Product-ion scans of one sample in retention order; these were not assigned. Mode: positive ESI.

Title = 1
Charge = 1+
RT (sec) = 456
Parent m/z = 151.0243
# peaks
151.0249 1.000
123.0808 0.402
81.0703 0.389
109.0646 0.362
105.0701 0.318
93.0702 0.275
128.0193 0.267
109.1015 0.257
117.9669 0.247
95.0860 0.240

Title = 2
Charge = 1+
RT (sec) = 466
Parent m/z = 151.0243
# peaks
151.0244 1.000
95.0860 0.513
109.0652 0.393
81.0705 0.363
128.0190 0.339
109.1018 0.266
105.0707 0.239
67.0546 0.235
78.8899 0.191

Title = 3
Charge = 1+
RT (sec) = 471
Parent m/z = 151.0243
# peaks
151.0246 1.000
123.0809 0.378
105.0704 0.295
109.0650 0.220
81.0706 0.209
128.0187 0.196
117.9661 0.193

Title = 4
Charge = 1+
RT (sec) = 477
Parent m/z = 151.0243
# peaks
151.0244 1.000
128.0194 0.525
95.0858 0.512
109.0652 0.410
123.0802 0.304
142.0857 0.284
122.0265 0.274
85.0193 0.249
95.0499 0.242
100.0236 0.229

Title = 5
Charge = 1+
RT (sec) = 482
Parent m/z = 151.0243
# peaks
151.0240 1.000
95.0862 0.395
81.0706 0.395
109.0649 0.327
128.0193 0.281
105.0701 0.274
109.1014 0.269
123.0812 0.257
93.0546 0.216
105.0043 0.214
98.8625 0.196
65.9543 0.188

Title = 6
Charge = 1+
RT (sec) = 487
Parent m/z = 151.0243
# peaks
151.0243 1.000
109.0652 0.679
128.0192 0.394
81.0703 0.302
123.0809 0.301
116.8366 0.220
51.0751 0.198

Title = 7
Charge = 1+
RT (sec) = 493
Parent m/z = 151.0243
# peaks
151.0244 1.000
95.0857 0.493
109.0649 0.441
107.0855 0.320
91.0545 0.310
109.1017 0.298
81.0704 0.278
133.0665 0.278
80.0371 0.264

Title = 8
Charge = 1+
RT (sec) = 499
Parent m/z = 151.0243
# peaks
151.0243 1.000
128.0197 0.646
95.0862 0.625
81.0703 0.493
109.0650 0.474
105.0700 0.457
123.0808 0.386
67.0547 0.381
109.1013 0.352
93.0703 0.347
107.0860 0.290

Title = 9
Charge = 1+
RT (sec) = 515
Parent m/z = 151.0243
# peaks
151.0242 1.000
105.0700 0.442
107.0864 0.306
95.0494 0.305
93.0704 0.300
109.0652 0.299
95.0858 0.275
109.1011 0.248
81.0706 0.245
146.0316 0.229

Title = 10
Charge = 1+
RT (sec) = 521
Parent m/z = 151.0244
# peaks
151.0246 1.000
107.0856 0.299
109.0652 0.296
95.0858 0.286
109.1015 0.257
128.0200 0.256
81.0706 0.255

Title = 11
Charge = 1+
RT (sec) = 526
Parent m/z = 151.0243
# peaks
151.0244 1.000
81.0702 0.729
109.0654 0.567
107.0856 0.363
109.1013 0.352
109.9038 0.308
123.0804 0.306

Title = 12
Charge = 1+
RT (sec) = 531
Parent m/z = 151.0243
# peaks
151.0240 1.000
95.0858 0.586
128.0194 0.485
81.0702 0.442
67.0547 0.394
87.9721 0.343
129.8923 0.312
123.1167 0.310

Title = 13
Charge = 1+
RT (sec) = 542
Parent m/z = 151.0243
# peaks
151.0237 1.000
109.0649 0.359
81.0703 0.304
109.1013 0.258
67.0547 0.199

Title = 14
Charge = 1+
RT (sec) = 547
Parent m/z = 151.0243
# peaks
151.0244 1.000
95.0858 0.545
109.0651 0.524
81.0705 0.491
105.0705 0.290
141.9618 0.283
91.9208 0.257
107.0859 0.231
90.1283 0.227

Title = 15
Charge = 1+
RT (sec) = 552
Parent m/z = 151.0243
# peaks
151.0241 1.000
95.0859 0.517
81.0702 0.468
128.0190 0.443
109.1015 0.329
123.0803 0.318
109.0643 0.316
105.0705 0.282
107.0857 0.255
148.9369 0.239
52.0650 0.227

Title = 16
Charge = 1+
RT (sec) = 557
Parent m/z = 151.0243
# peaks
151.0241 1.000
95.0859 0.667
81.0701 0.515
109.0648 0.402
67.0548 0.384
128.0197 0.327
109.1016 0.300
123.0796 0.291
146.0289 0.271
107.0855 0.250
124.1631 0.243
91.0582 0.240

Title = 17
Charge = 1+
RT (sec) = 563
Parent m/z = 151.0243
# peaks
151.0246 1.000
95.0860 0.491
81.0706 0.420
128.0195 0.410
109.0648 0.357
146.0309 0.258
109.1022 0.233

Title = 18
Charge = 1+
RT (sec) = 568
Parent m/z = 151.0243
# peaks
151.0247 1.000
95.0859 0.657
128.0194 0.592
109.0650 0.578
81.0705 0.331
123.0805 0.296
107.0856 0.288
118.0023 0.282
81.9460 0.265
75.9240 0.242
115.0850 0.232

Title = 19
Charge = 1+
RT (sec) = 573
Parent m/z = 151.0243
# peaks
151.0244 1.000
95.0863 0.665
81.0706 0.498
109.0649 0.401
128.0197 0.280
123.0815 0.242
95.8566 0.240
68.9973 0.235

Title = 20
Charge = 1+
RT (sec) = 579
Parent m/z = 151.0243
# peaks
151.0245 1.000
109.0649 0.456
128.0198 0.426
109.1019 0.385
95.0855 0.363
81.0705 0.347
123.0809 0.334
93.0705 0.263
107.0856 0.251
105.0709 0.236

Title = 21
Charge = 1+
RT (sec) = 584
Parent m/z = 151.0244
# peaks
151.0243 1.000
95.0858 0.518
109.0650 0.509
128.0199 0.392
109.1016 0.378
105.0702 0.375
73.9606 0.306
73.0474 0.267

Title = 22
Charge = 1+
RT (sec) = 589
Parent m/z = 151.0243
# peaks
151.0240 1.000
109.0651 0.735
128.0197 0.528
123.0803 0.463
95.0862 0.453
81.0703 0.443
109.1018 0.328
107.0857 0.310
73.9481 0.247

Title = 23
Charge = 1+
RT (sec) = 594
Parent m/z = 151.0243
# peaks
151.0246 1.000
128.0196 0.365
81.0707 0.357
109.0655 0.318
116.0050 0.299
109.1013 0.280
93.0701 0.274
107.0862 0.260
110.8690 0.214

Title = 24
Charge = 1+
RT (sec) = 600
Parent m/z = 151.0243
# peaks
151.0245 1.000
95.0859 0.572
128.0194 0.566
81.0702 0.546
109.0651 0.411
109.1012 0.364
105.0703 0.344
100.0248 0.335
107.0001 0.327
123.0809 0.292
73.1009 0.246

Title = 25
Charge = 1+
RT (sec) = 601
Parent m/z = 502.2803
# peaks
74.0970 1.000
217.2775 0.143
303.3360 0.097
337.1212 0.072
57.0706 0.066
236.9951 0.057
333.2488 0.053
52.0077 0.047

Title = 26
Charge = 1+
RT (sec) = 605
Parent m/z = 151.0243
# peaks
151.0243 1.000
95.0861 0.709
128.0198 0.646
109.0649 0.447
67.0553 0.296
115.9404 0.283

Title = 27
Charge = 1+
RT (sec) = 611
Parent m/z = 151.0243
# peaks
151.0245 1.000
95.0861 0.693
128.0193 0.685
81.0704 0.625
109.0649 0.497
106.0715 0.369
102.0938 0.299

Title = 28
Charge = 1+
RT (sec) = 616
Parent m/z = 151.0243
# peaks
151.0239 1.000
95.0859 0.719
128.0192 0.492
109.0648 0.354
107.0860 0.337
93.0544 0.309
93.0706 0.270
76.9396 0.260
100.0249 0.259

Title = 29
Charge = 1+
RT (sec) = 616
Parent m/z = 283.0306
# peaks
268.9785 1.000
266.9991 0.143
219.8974 0.134
83.0859 0.049
245.3040 0.047
82.8856 0.042

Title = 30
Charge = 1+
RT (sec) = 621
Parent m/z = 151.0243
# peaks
151.0246 1.000
95.0860 0.753
81.0706 0.654
128.0195 0.484
123.0806 0.480
100.0253 0.479
109.0648 0.463
123.1165 0.426
109.1009 0.374
65.8869 0.331

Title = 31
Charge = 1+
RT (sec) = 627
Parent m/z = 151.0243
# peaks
151.0244 1.000
95.0861 0.977
81.0705 0.899
128.0197 0.746
67.0548 0.422
99.1257 0.373

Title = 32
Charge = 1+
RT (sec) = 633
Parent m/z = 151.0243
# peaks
151.0242 1.000
95.0859 0.632
128.0197 0.569
81.0702 0.469
109.1013 0.459
107.0859 0.396
123.0803 0.344
133.0658 0.332

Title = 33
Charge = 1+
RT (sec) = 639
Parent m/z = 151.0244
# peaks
151.0243 1.000
95.0861 0.818
81.0707 0.691
128.0195 0.662
123.0808 0.529
67.0547 0.403
109.1018 0.321
106.0560 0.318
51.9085 0.276

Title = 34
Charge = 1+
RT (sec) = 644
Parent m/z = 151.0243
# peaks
151.0238 1.000
95.0857 0.695
109.1015 0.663
81.0705 0.396
123.0805 0.377
107.0864 0.338
109.0655 0.276
128.0204 0.271
105.0701 0.252

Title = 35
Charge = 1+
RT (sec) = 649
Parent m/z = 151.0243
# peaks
151.0245 1.000
95.0860 0.655
109.0648 0.572
109.1016 0.568
128.0197 0.421
81.0707 0.421
105.0700 0.350
123.0811 0.306
105.0103 0.277
142.9757 0.275
56.9912 0.251

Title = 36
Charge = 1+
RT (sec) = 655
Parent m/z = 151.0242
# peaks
151.0237 1.000
95.0859 0.472
81.0703 0.406
67.0547 0.388
109.0642 0.300
109.1016 0.275
128.0193 0.267
123.0793 0.267
107.0859 0.190

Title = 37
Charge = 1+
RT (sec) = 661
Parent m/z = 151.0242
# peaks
151.0246 1.000
95.0858 0.949
81.0703 0.927
128.0195 0.750
109.1015 0.739
67.0548 0.510
109.0644 0.505
105.0702 0.461
123.0805 0.425
118.0353 0.347
53.0799 0.320

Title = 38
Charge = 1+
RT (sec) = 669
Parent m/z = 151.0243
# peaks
151.0242 1.000
95.0862 0.697
109.0649 0.554
128.0190 0.547
81.0702 0.534
105.0702 0.442

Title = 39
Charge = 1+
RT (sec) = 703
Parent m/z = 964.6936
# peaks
74.0970 1.000
216.9817 0.296
303.3354 0.147
698.1873 0.062
352.9577 0.059
108.9086 0.056
90.9463 0.055
228.9914 0.053
484.8479 0.053
118.0409 0.046

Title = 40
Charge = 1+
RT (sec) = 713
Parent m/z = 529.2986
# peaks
529.2983 1.000
217.1866 0.131
353.2653 0.119
303.3477 0.029
303.3125 0.028
162.9996 0.023
503.0926 0.022

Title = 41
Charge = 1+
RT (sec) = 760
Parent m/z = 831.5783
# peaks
553.2809 1.000
831.5794 0.442
552.2710 0.325
465.2274 0.160
74.0970 0.155
479.2440 0.136
503.2395 0.069
414.1919 0.065
77.0275 0.058
524.2448 0.051
355.0712 0.047
732.6392 0.046
532.5004 0.041

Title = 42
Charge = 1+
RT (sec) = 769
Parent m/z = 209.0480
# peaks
209.0476 1.000
81.0704 0.744
95.0862 0.626
69.0706 0.621
97.0650 0.502
135.1168 0.491
121.1015 0.445
191.1805 0.372
111.1175 0.329
109.1009 0.326
93.0704 0.323
61.0691 0.298
131.9359 0.281

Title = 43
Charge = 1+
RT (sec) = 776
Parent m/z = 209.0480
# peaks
209.0481 1.000
69.0706 0.374
207.0340 0.365
158.9204 0.293

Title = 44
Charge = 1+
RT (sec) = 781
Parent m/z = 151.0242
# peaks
95.0858 1.000
151.0244 0.734
67.0549 0.684
128.0194 0.537
81.0706 0.509
105.0707 0.335
109.0651 0.333

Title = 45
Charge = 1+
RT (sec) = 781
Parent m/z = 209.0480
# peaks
209.0475 1.000
69.0704 0.558

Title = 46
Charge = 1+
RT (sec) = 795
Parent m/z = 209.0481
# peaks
209.0485 1.000
57.0706 0.422
69.0704 0.394
97.1016 0.388
83.0860 0.328

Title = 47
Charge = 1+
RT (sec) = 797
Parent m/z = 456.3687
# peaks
171.0139 1.000
197.0664 0.417
153.0037 0.235
216.9211 0.226
155.0195 0.205
216.8947 0.160
179.0553 0.090
303.3240 0.088
264.1751 0.060
454.3566 0.058
53.9413 0.054
56.0651 0.050

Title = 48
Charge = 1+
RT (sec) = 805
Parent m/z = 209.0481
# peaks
209.0474 1.000
79.0550 0.275

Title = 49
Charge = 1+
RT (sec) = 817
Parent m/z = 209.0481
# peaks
209.0475 1.000
51.0289 0.319

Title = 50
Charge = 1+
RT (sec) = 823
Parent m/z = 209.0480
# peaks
209.0478 1.000
69.0706 0.290
194.9979 0.282
134.0024 0.263

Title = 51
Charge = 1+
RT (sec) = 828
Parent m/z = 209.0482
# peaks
209.0487 1.000
203.9368 0.388
138.0775 0.343
86.8909 0.320
86.0178 0.305

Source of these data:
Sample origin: Pleurocapsa sp. PCC 7327
Mass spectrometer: Q Exactive HF
Preparation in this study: Supernatant SPE or methanol-water (4:1) cell pellet extraction; Kinetex C18 micro-flow column, positive ESI, data-dependent MS/MS on Q Exactive HF.
Extract: methanol-water (4:1)
Material: cell pellet
Method: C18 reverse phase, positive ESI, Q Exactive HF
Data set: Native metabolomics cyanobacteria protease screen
